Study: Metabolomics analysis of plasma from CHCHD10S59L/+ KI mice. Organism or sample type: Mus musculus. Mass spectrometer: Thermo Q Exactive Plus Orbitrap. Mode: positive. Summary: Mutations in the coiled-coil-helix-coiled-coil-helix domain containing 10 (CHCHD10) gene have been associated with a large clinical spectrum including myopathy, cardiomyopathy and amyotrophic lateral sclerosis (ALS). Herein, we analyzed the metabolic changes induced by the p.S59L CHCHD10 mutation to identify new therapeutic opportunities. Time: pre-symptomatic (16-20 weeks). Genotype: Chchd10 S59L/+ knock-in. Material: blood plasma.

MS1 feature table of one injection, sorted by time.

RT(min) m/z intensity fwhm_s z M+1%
8.13 664.457 1.7e6 5 1 39
8.13 143.118 5.5e5 5 - -
8.14 662.441 2.2e6 7 1 39
8.14 672.424 1.5e6 5 1 32
8.14 688.397 1.3e6 4 - -
8.14 104.089 5.2e5 1 - -
8.14 104.136 1.4e6 1 - -
8.14 126.092 7.0e5 4 - -
8.14 59.074 4.5e5 1 - -
8.15 104.137 4.1e5 3 - -
8.15 307.202 3.9e5 5 - -
8.16 172.094 3.8e5 11 - -
8.16 104.080 1.4e6 2 - -
8.16 61.041 4.5e5 2 - -
8.18 678.473 4.6e5 3 1 45
8.19 83.061 1.3e6 9 1 7
8.19 692.452 7.3e5 6 1 42
8.19 525.191 3.6e5 8 - -
8.19 86.061 7.4e5 3 - -
8.19 648.426 5.8e5 12 - -
8.20 200.090 3.4e5 21 - -
8.21 676.457 3.5e5 6 - -
8.22 208.070 6.2e5 4 - -
8.22 680.452 5.6e5 5 - -
8.23 688.457 7.0e5 6 1 40
8.23 224.044 4.3e5 4 - -
8.23 448.318 5.4e5 5 1 28
8.24 86.061 6.5e5 21 1 6
8.24 470.300 5.0e5 5 - -
8.25 104.071 8.0e5 7 1 6
8.25 319.151 6.4e5 2 - -
8.25 100.076 5.3e5 21 - -
8.25 61.041 4.6e5 10 - -
8.25 170.118 3.9e5 6 - -
8.26 636.389 7.3e5 6 - -
8.27 660.426 5.6e5 9 1 38
8.27 707.471 5.5e5 5 - -
8.27 112.076 5.3e5 2 - -
8.27 318.192 4.2e5 5 1 16
8.27 650.405 3.9e5 5 1 39
8.28 706.468 1.3e6 6 - -
8.28 224.113 7.3e5 14 1 8
8.31 688.420 9.7e5 4 1 43
8.31 690.437 9.1e5 8 1 37
8.31 684.412 5.6e5 5 1 41
8.31 704.392 4.2e5 4 1 46
8.33 280.140 1.3e6 27 1 13
8.33 646.410 1.2e6 7 1 39
8.33 262.129 1.2e6 26 - -
8.34 678.436 3.5e5 5 1 40
8.34 704.452 8.8e5 6 1 47
8.35 674.381 9.3e5 5 1 31
8.35 187.108 1.2e6 5 1 9
8.35 144.982 6.5e5 17 - -
8.36 658.408 1.2e6 5 1 33
8.36 799.672 5.3e5 6 - -
8.36 809.656 3.5e5 6 - -
8.37 112.076 5.1e5 5 - -
8.37 650.441 8.5e5 5 1 37
8.38 674.441 5.0e5 6 1 39
8.40 271.141 4.2e5 5 1 15
8.40 114.092 6.2e5 99 - -
8.41 131.118 4.2e5 6 - -
8.41 785.656 2.1e6 7 - -
8.41 158.093 4.1e5 5 - -
8.43 786.660 1.0e6 7 1 41
8.44 652.420 1.7e6 5 1 33
8.44 83.061 1.1e6 9 - -
8.44 718.431 6.6e5 7 - -
8.44 566.383 4.7e5 5 1 34
8.44 702.437 4.6e5 7 1 40
8.45 783.640 9.1e5 5 1 57
8.45 674.404 5.4e5 7 1 37
8.45 682.408 5.1e5 5 1 37
8.45 660.425 1.8e6 6 - -
8.45 698.380 3.4e5 4 - -
8.46 58.066 4.6e5 2 - -
8.46 122.097 1.4e6 78 - -
8.46 120.102 4.6e5 3 - -
8.47 162.138 8.2e5 6 - -
8.47 160.080 5.1e5 4 - -
8.48 662.405 8.9e5 5 1 35
8.48 661.429 8.4e5 5 - -
8.49 83.061 1.3e6 3 - -
8.49 136.112 3.4e5 20 - -
8.49 61.041 4.8e5 9 - -
8.50 58.066 7.7e5 5 - -
8.50 672.425 3.5e5 6 - -
8.50 632.394 2.5e6 4 1 35
8.50 128.071 1.9e6 151 - -
8.50 648.425 1.4e6 5 1 38
8.50 654.376 4.8e5 4 1 38
8.50 302.122 3.8e5 20 - -
8.50 138.075 1.2e6 1 - -
8.50 161.131 8.6e5 5 - -
8.50 670.349 5.2e5 3 1 47
8.51 101.060 6.9e5 5 - -
8.51 164.030 6.6e5 7 - -
8.51 732.447 4.6e5 9 - -
8.51 180.004 3.9e5 7 - -
8.52 757.625 5.0e5 4 1 39
8.52 705.419 4.8e5 6 - -
8.52 84.045 3.6e5 7 - -
8.53 149.024 3.6e5 78 - -
8.53 623.416 1.3e6 8 1 40
8.53 704.415 1.0e6 6 - -
8.53 714.377 8.6e5 5 1 40
8.53 645.400 5.5e5 4 - -
8.54 648.389 9.2e5 6 1 41
8.54 111.056 4.4e5 2 - -
8.54 808.573 4.3e5 12 - -
8.54 698.403 8.9e5 5 1 38
8.54 72.082 8.6e5 3 - -
8.56 160.155 4.1e5 1 - -
8.56 342.140 3.6e5 4 - -
8.57 144.102 7.0e5 5 - -
8.58 622.410 2.3e6 5 - -
8.58 638.405 7.3e5 5 - -
8.58 639.412 6.6e5 4 1 35
8.59 153.066 4.2e5 5 - -
8.61 646.410 2.2e6 5 1 36
8.61 245.150 3.4e5 6 - -
8.62 86.061 6.0e5 9 - -
8.63 589.434 1.5e6 5 1 37
8.63 611.416 6.5e5 5 1 35
8.64 634.410 9.2e5 6 1 37
8.64 690.906 4.3e5 4 - -
8.65 678.433 5.5e5 13 1 36
8.66 691.408 3.6e5 3 2 49
8.66 729.593 5.3e5 5 - -
8.66 718.432 3.5e5 9 - -
8.67 216.098 7.4e5 4 - -
8.67 624.389 3.7e5 5 1 35
8.68 84.082 1.5e6 5 1 6
8.68 143.082 3.6e5 18 - -
8.70 184.986 5.0e5 16 - -
8.70 173.129 5.2e5 5 - -
8.71 525.191 1.7e6 7 1 29
8.71 620.394 1.7e6 5 1 37
8.71 632.394 3.8e5 6 - -
8.71 648.425 3.7e5 7 1 39
8.72 120.102 4.2e5 52 - -
8.72 259.166 3.8e5 6 - -
8.73 552.367 5.7e5 5 1 37
8.73 634.374 4.9e5 5 1 33
8.75 303.885 1.1e6 4 1 5
8.75 189.087 9.9e5 17 - -
8.75 173.092 8.5e5 12 1 7
8.75 186.957 6.0e5 6 - -
8.75 81.045 5.0e5 9 - -
8.76 127.051 9.7e5 6 - -
8.76 172.072 4.3e5 5 1 8
8.76 285.182 4.7e5 5 1 17
8.77 705.584 1.1e6 5 - -
8.78 638.405 2.5e6 4 1 34
8.78 725.559 9.3e5 4 1 44
8.78 184.074 9.3e5 7 - -
8.78 741.534 6.0e5 4 1 44
8.79 304.176 9.7e5 4 1 16
8.79 610.374 3.7e5 5 1 32
8.80 723.544 5.1e5 4 1 59
8.80 739.518 3.7e5 4 1 47
8.80 311.161 5.1e5 4 - -
8.81 171.077 1.1e6 4 1 7
8.81 111.056 7.3e5 13 - -
8.81 231.098 5.0e5 13 - -
8.81 201.087 3.7e5 4 - -
8.81 382.928 3.5e5 4 - -
8.81 249.109 3.4e5 4 - -
8.81 666.472 8.3e5 4 1 37
8.81 319.151 6.9e5 4 1 13
8.82 494.325 3.4e5 7 1 29
8.83 113.964 7.3e5 6 - -
8.83 202.119 5.7e5 26 1 9
8.83 644.392 4.7e5 6 - -
8.84 303.885 1.1e6 4 - -
8.84 128.951 6.2e5 6 - -
8.84 219.098 5.3e5 4 - -
8.84 230.064 5.2e5 5 - -
8.84 153.066 5.1e5 4 - -
8.84 169.978 4.7e5 5 - -
8.84 339.141 4.5e5 6 - -
8.84 130.967 4.1e5 6 - -
8.84 154.991 4.0e5 6 - -
8.84 215.114 1.7e6 5 1 10
8.84 689.562 1.7e6 4 1 46
8.84 608.394 1.2e6 5 - -
8.84 223.989 1.0e6 13 - -
8.84 170.118 6.2e5 13 - -
8.84 203.103 4.5e5 15 - -
8.85 321.063 4.3e5 4 1 15
8.85 609.398 4.0e5 5 1 21
8.86 636.389 1.3e6 5 1 35
8.87 628.360 4.0e5 5 1 34
8.87 141.959 6.8e5 39 - -
8.87 624.389 4.9e5 3 1 34
8.87 116.038 3.5e5 2 - -
8.88 690.906 8.7e5 3 - -
8.89 701.897 4.2e5 3 2 101
8.89 680.416 6.1e5 5 1 44
